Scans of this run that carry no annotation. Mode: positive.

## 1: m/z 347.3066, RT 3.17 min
57.0758:5 59.0638:9 69.0476:15 71.0869:9 72.0868:7 83.0907:11 95.0885:17 98.9852:15 123.0813:4 125.1241:6 236.2531:18 255.2612:17 269.9637:4 270.2560:4 279.0948:12 287.1725:4 312.2897:7 327.2887:19 329.2930:100 330.2106:5 330.2437:33 347.3016:90

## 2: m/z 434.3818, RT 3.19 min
75.0435:4 111.1141:3 119.0831:3 121.0987:4 131.0774:3 145.1017:3 149.0842:3 167.0884:9 181.9565:3 241.1912:3 305.1323:8 311.2897:5 353.3144:4 374.2936:12 381.3132:9 399.3282:100 416.3469:4 417.1745:4 417.2351:5 417.2750:3 417.3167:11 417.3550:76

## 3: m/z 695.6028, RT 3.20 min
350.3065:4 351.3079:100 580.5345:6 695.5978:37

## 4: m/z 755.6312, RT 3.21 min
59.0628:9 152.1016:1 219.1758:3 329.2372:5 339.2809:1 367.2740:5 411.1798:2 411.2500:9 411.3042:6 471.2625:1 572.4490:2 607.4938:1 635.4838:1 635.5342:1 667.5088:4 695.4284:2 695.4843:1 695.5157:6 697.5218:2 711.5178:2 738.5396:2 755.6289:100

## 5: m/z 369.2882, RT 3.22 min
324.3248:15 369.2894:100

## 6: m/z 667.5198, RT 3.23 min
309.2088:13 323.2246:45 323.3134:8 351.3112:3 383.2436:5 552.5057:3 607.3729:1 607.4962:53 649.4471:1 667.5170:100

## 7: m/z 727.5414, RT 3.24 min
309.2103:11 323.2257:32 383.2468:7 443.2679:13 607.4984:48 667.5193:100 727.5336:17

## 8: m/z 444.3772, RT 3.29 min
59.0628:26 74.0970:1 185.1175:3 310.2118:1 323.2254:13 324.2298:41 325.2300:1 335.2957:1 363.2906:4 367.3255:1 377.3083:1 377.3437:3 384.2524:11 395.3187:4 395.3492:1 409.2728:1 409.3313:2 409.3670:4 426.3607:2 427.3407:3 427.3724:6 444.3801:100

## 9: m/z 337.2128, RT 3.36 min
59.0627:100 279.0950:4 337.2122:61

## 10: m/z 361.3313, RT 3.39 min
57.0361:8 59.0617:9 83.0885:7 97.1032:7 105.0341:13 106.0369:20 121.0930:5 125.1309:8 137.0774:7 163.0734:39 164.0777:41 167.1822:6 168.1855:6 240.9784:28 297.3105:9 301.1408:100 301.2000:16 302.1420:47 344.1541:21 344.1805:7 344.3216:68 361.3333:61

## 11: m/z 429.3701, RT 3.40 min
59.0621:61 88.1113:6 184.0809:3 264.9075:2 341.0174:6 362.3038:1 380.3230:8 412.3434:3 412.3610:2 429.3678:100

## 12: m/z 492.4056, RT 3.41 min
101.1073:2 102.1272:100 251.0572:5 301.1402:2 306.1239:2 307.1099:5 307.1253:3 363.1751:27 365.2731:2 391.2873:3 419.2360:16 436.2314:2 475.2976:42 492.3995:69

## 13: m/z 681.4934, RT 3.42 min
89.0607:2 133.0848:3 177.1098:1 339.2911:2 341.3407:2 365.2785:1 365.3135:5 385.3537:2 546.8538:2 561.3324:6 607.2657:2 608.3757:2 621.1735:2 646.4363:4 663.4398:3 664.3835:3 664.4854:2 672.9548:3 672.9750:6 673.0089:7 673.4510:4 681.4914:100

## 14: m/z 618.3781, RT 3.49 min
83.0868:1 88.1138:16 149.0233:1 229.1367:2 232.1300:1 441.3264:2 441.3518:3 517.3166:1 517.3375:2 531.2565:3 556.8560:2 558.1974:3 562.2413:1 562.2815:2 583.4294:7 600.4511:2 601.3403:3 609.9214:4 618.3732:100

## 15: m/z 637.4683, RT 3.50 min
133.0873:8 177.1124:8 221.1371:3 353.2197:3 385.3584:3 393.0919:12 469.1170:3 517.3144:8 525.1758:14 525.2164:4 526.0173:7 542.0496:6 577.3110:6 577.3741:11 577.4278:4 581.2430:34 602.1003:3 620.4638:4 628.9404:7 628.9688:5 629.4593:18 637.4689:100

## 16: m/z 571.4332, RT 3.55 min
89.0596:3 117.0898:1 133.0848:5 177.1112:4 199.1191:1 221.1343:2 283.1679:1 293.2116:1 297.3243:1 301.1367:2 309.1867:1 341.3461:3 371.2132:1 385.3741:1 413.2659:9 428.2704:2 436.7718:2 547.3267:1 554.4266:1 562.9152:21 563.4149:10 571.4273:100

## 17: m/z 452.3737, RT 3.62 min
105.0696:3 107.0824:2 119.0849:2 121.0989:4 131.0846:2 133.0999:4 135.1146:2 149.1314:2 175.1461:2 185.1310:2 203.1769:3 239.1487:12 245.2249:3 325.2888:7 337.2433:3 343.2992:41 351.2461:3 361.3069:4 399.3260:2 417.3367:19 435.3504:100 452.3802:68

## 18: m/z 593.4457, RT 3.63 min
59.0614:10 133.0867:6 149.0228:10 177.1034:4 205.0869:6 221.1348:6 279.1595:20 298.3156:11 413.2476:3 413.2789:11 429.1672:3 447.3065:5 447.3677:7 463.3047:5 533.2354:9 533.3407:15 558.4343:9 576.3363:8 576.3599:12 576.4142:10 584.9306:10 593.4493:100

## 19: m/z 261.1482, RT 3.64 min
98.9766:100 99.9784:32 139.9983:15 141.0041:28 158.9966:30 159.0202:8 159.0337:19 160.0033:18 160.0216:21 201.0722:6 220.1040:28 225.1194:12 226.1147:9 243.1339:13 244.1926:3 261.1445:17

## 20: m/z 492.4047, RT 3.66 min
60.0821:4 101.1072:5 102.1280:100 149.0220:3 251.0468:6 279.1604:2 307.1060:8 363.1727:26 391.2874:4 419.2377:16 475.3021:35 492.4013:68

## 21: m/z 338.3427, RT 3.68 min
59.0626:30 60.0670:3 60.0825:9 69.0723:3 83.0865:1 84.0810:1 102.0951:3 111.0876:3 135.1129:2 149.0185:2 149.1370:3 251.2399:2 256.2623:21 279.0919:2 279.1614:4 280.0926:2 303.2921:3 303.3175:2 321.1936:2 321.2882:3 321.3116:11 338.3393:100

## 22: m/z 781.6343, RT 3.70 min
381.2985:100 391.3189:8 413.2684:7 423.3378:2 745.4705:2

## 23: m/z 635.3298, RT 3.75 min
59.0603:1 163.1213:1 219.1739:10 241.1935:2 271.2094:6 279.1251:1 361.0845:3 429.2446:1 467.1264:1 467.1422:6 523.1876:6 523.2189:7 579.2316:1 579.2571:10 579.2794:5 618.4141:3 618.4394:3 618.4808:5 635.3217:100

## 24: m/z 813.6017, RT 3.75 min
184.0778:2 301.1437:2 413.2649:100 628.5321:4 672.4925:2 795.5253:5

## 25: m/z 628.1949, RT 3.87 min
73.0474:2 207.0318:7 223.0634:26 241.0732:3 266.9991:20 281.0514:20 297.0827:8 341.0184:19 355.0705:92 371.1019:100 389.1116:3 429.0883:18 445.1206:30 593.1606:9 611.1678:6 628.1950:64

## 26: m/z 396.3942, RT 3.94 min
59.0631:88 88.1125:5 95.0801:2 295.1963:9 338.3388:3 361.3133:4 361.3318:4 364.3300:2 378.3397:3 379.2788:4 379.3081:6 379.3556:2 396.3915:100

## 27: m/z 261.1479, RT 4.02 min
54.9909:6 98.9758:100 99.9770:23 139.9997:24 140.9573:3 141.0038:23 149.0258:9 158.9969:23 159.0330:18 159.9668:3 159.9971:13 160.0373:19 177.0585:4 201.0312:11 201.0605:17 201.0885:5 208.1943:3 219.1309:4 220.0549:3 226.1832:7 244.1123:11 244.1894:15

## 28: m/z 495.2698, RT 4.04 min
301.1390:4 413.2659:100 495.2699:18

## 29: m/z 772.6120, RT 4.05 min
133.0834:4 184.0728:22 364.2602:10 373.2306:4 382.3059:7 391.2394:6 391.2636:4 413.2675:10 414.2674:10 438.3012:6 531.4034:4 589.4832:13 595.4769:4 613.4798:18 631.4985:17 654.4139:11 713.4714:11 736.4957:15 754.4548:4 754.5206:53 755.5966:10 772.6135:100

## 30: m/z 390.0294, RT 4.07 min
71.0906:5 111.0448:6 111.0878:5 129.0535:11 130.0559:7 149.0217:14 243.1843:6 261.1949:10 277.2517:12 309.2743:14 311.2945:96 326.3073:12 341.3033:85 349.0625:7 349.3208:5 355.2827:14 355.3172:31 358.3369:5 372.3142:5 372.3324:6 373.2504:8 373.3260:100

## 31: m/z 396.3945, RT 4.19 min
59.0628:100 118.1241:6 173.1310:3 239.1474:4 284.1835:2 295.2015:3 338.3511:5 351.3493:3 355.2104:3 361.3457:2 361.3652:3 364.3371:3 378.3622:4 379.3078:5 379.3449:5 379.3647:3 396.3937:90

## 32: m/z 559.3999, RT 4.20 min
59.0616:5 113.0578:1 114.0655:1 169.0951:1 281.1485:1 292.1691:2 359.2721:2 370.3631:8 433.1557:2 455.2367:2 499.1989:2 499.2241:2 499.2928:10 499.3089:2 503.2181:1 515.3139:6 515.3535:2 524.3964:2 524.4368:1 524.4643:1 542.2793:1 559.3985:100

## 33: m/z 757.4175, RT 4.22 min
59.0626:4 184.0710:9 367.2157:4 367.2428:4 367.3130:6 367.3234:10 375.2551:11 393.2784:4 413.2654:100 479.4074:7 516.2816:4 598.4882:18 616.4900:9 616.5110:7 635.2714:10 675.3179:6 697.4921:4 721.5007:11 739.1248:4 739.4984:26 739.5273:17 757.4257:62

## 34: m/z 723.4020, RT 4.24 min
59.0628:5 184.0724:14 185.0749:2 219.1715:2 479.3357:1 496.3358:1 497.3474:1 550.0157:1 641.2678:1 663.2701:1 663.4363:1 663.4581:1 663.5497:1 705.5023:2 706.4888:1 721.1011:1 723.4014:100

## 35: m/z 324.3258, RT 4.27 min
86.0977:2 142.1192:1 149.0230:11 181.0616:1 205.0853:5 223.1058:1 223.1194:1 242.2520:1 251.0540:1 279.0896:1 279.1595:9 282.1779:1 289.1688:2 306.2032:1 307.1685:1 307.2650:1 324.3247:100

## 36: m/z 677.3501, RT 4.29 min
59.0620:9 101.1069:4 398.2955:3 558.1666:4 579.5323:10 616.1709:2 616.1902:7 617.1796:100 617.3373:3

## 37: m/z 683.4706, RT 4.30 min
59.0622:3 119.0844:2 133.0668:3 237.1603:3 279.1174:2 293.2163:2 301.1440:4 307.1165:3 411.1792:4 412.1850:3 441.2075:2 531.2741:3 532.2625:3 532.2889:3 542.4664:2 545.2700:2 546.2524:3 642.2716:6 648.4756:2 666.3516:25 666.4924:6 683.4691:100

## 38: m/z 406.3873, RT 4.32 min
59.0582:3 59.0646:2 71.0858:3 85.1012:3 89.0608:2 119.0681:3 137.0806:8 149.0204:5 283.2619:4 323.2330:3 371.2920:2 389.2968:3 389.3633:100

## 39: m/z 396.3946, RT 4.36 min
59.0621:100 118.1224:3 153.1235:3 179.1843:2 284.1647:2 289.2502:3 295.1844:4 311.1607:2 336.3074:2 354.3004:8 361.3470:7 379.2599:4 379.3007:2 379.3177:2 379.3463:3 379.3650:8 396.3939:89

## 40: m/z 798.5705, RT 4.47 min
149.0223:9 167.0329:3 184.0725:13 261.1483:2 279.1581:4 391.2825:49 408.3101:2 521.4586:2 615.4966:3 639.4987:1 657.5071:2 739.4871:3 780.5526:53 781.4924:1 798.5616:100

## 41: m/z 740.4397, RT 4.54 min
88.1142:8 149.0265:1 184.0725:1 205.0849:1 266.9763:4 279.1604:1 350.3395:12 377.2636:2 377.2735:1 414.2583:2 427.2568:7 445.2806:1 462.3643:1 582.1170:1 599.4821:4 599.5190:1 625.5231:2 638.1746:3 653.3236:7 653.3568:2 723.5493:1 740.4453:100

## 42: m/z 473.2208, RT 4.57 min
147.0200:10 147.1174:4 165.0308:4 210.9911:3 229.0031:4 305.0344:4 305.1303:3 361.0975:11 361.1952:8 417.1591:100 417.2547:3 473.2221:48

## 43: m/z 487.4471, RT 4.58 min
59.0630:38 69.0442:2 88.1106:1 97.0787:9 178.9974:3 209.1038:4 270.2506:1 420.4086:7 427.2425:34 438.3668:5 452.3808:5 470.3883:5 470.4036:4 487.4506:100

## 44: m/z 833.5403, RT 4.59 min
163.1097:3 217.1574:4 219.1733:19 306.1096:2 346.1787:2 468.2144:3 486.2248:4 498.2340:3 524.2728:9 592.2687:15 630.3246:1 631.3314:2 648.3099:3 648.3352:6 686.3771:3 687.3793:2 704.3917:7 742.4577:6 770.5206:2 773.5615:2 798.5037:3 833.5439:100

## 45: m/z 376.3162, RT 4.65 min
86.0958:6 102.0925:2 124.9990:9 184.0727:100 256.2619:73 257.1839:3 257.2648:6 312.2922:4 341.3047:6 359.3156:4

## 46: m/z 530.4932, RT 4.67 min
88.1123:100 91.0533:5 229.1403:33 341.2936:10 341.3065:6 495.4033:54 495.4329:4

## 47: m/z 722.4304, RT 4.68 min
101.1068:2 102.1282:28 433.1511:3 453.1207:2 509.1837:9 565.2453:7 621.3108:100 722.4257:92

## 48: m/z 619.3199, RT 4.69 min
338.2392:22 431.1326:62 565.2402:100 601.5355:29

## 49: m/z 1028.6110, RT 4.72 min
391.2852:2 509.1853:5 565.2510:9 621.3121:100 638.3382:36 1028.6127:14

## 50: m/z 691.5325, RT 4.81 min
71.0619:7 184.0728:16 301.1412:28 413.2654:100 691.5327:69

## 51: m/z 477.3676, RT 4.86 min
59.0627:33 149.0231:1 149.0976:1 239.1379:1 279.0996:1 301.1433:1 314.2670:3 335.1850:2 442.3090:1 442.3372:1 442.3684:1 442.3966:2 445.3286:1 459.3869:5 459.4284:3 477.3717:100

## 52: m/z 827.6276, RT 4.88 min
184.0723:3 256.2624:2 361.2714:1 387.2878:1 391.2798:1 392.2859:1 419.3139:1 420.3149:1 644.5606:13 768.5486:15 809.5898:3 827.6264:100

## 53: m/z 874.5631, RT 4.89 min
59.0626:1 184.0720:1 313.2739:2 375.2866:3 385.2781:2 597.4868:57 857.5219:11 874.5646:100

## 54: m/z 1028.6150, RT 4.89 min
149.0228:4 391.2848:28 509.1848:4 565.2460:7 621.3103:100 638.3350:32 1028.6177:23

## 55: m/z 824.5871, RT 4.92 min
184.0728:8 325.2734:11 349.2819:1 361.2716:1 385.2752:9 547.4707:1 551.5046:1 641.5049:2 680.4571:1 683.5214:1 739.4327:1 739.5150:1 739.5641:1 748.5196:1 765.4953:2 789.5131:1 806.5737:16 807.3391:1 807.3843:1 807.5161:5 824.5792:100

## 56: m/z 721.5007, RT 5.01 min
69.0509:2 101.1067:9 184.0721:14 285.2429:3 311.2555:27 311.2720:6 313.2702:37 314.1377:2 331.2067:4 339.2866:6 391.2784:4 467.3412:2 536.4731:15 536.4918:8 606.5419:2 616.1895:3 617.1913:7 653.4451:2 661.4553:8 663.2047:2 703.5093:2 721.5060:100

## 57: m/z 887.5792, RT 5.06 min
88.1124:3 293.2313:2 385.2744:38 386.2771:39 387.2912:45 388.2941:44 389.3035:2 455.2979:1 611.4836:1 611.5125:2 697.5268:1 698.5211:27 699.5401:2 700.4948:2 800.5788:1 827.3823:1 829.5872:5 834.5055:1 852.5260:21 870.5378:35 871.5637:4 887.5833:100

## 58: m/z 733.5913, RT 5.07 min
184.0721:37 301.1450:9 455.3098:25 465.3621:3 548.4705:18 592.5092:3 616.1435:7 616.1807:27 657.5490:3 674.2173:6 675.5408:100 715.5650:3

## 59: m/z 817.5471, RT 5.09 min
163.1105:5 179.1059:2 219.1740:15 364.1814:2 470.2310:7 505.2299:2 526.2936:5 576.2748:12 582.3593:1 632.3304:20 688.3951:53 744.4592:16 800.5275:9 817.5450:100

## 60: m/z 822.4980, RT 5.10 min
184.0722:14 337.2705:4 339.2887:100 340.2932:81 385.2737:52 386.1720:5 386.2775:60 387.2934:4 551.4997:3 604.3418:9 637.4847:4 639.4884:15 650.5232:7 650.5496:3 762.4850:3 763.4816:16 764.5633:3 804.5468:23 805.5060:3

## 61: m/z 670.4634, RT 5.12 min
119.0861:20 129.0585:5 135.0797:11 239.2335:15 364.1717:5 373.3430:6 373.3597:6 383.2473:5 385.2929:44 392.3252:5 447.1772:6 495.4202:5 501.3459:16 501.3665:16 519.3666:74 529.4142:5 617.5245:10 635.4802:4 653.3749:11 653.4270:58 653.4699:100 653.5057:19

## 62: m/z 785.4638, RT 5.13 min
184.0739:4 241.0384:1 339.2830:1 375.2487:2 429.1608:3 429.1878:2 457.2030:4 475.2129:3 490.2762:1 598.4918:3 600.4907:6 600.5132:1 612.0361:2 626.5262:5 644.5464:4 667.4644:2 700.4855:4 727.5012:6 749.5324:2 767.5536:8 767.5950:1 785.4664:100

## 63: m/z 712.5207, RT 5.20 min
184.0731:11 523.4728:100 571.4638:2 695.4860:7 701.5602:4 712.5230:97

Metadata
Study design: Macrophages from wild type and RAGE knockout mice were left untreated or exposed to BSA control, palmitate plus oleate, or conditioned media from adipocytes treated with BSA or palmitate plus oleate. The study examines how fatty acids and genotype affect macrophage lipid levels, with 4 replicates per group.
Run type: pooled QC
Method: QTOF positive mode
Data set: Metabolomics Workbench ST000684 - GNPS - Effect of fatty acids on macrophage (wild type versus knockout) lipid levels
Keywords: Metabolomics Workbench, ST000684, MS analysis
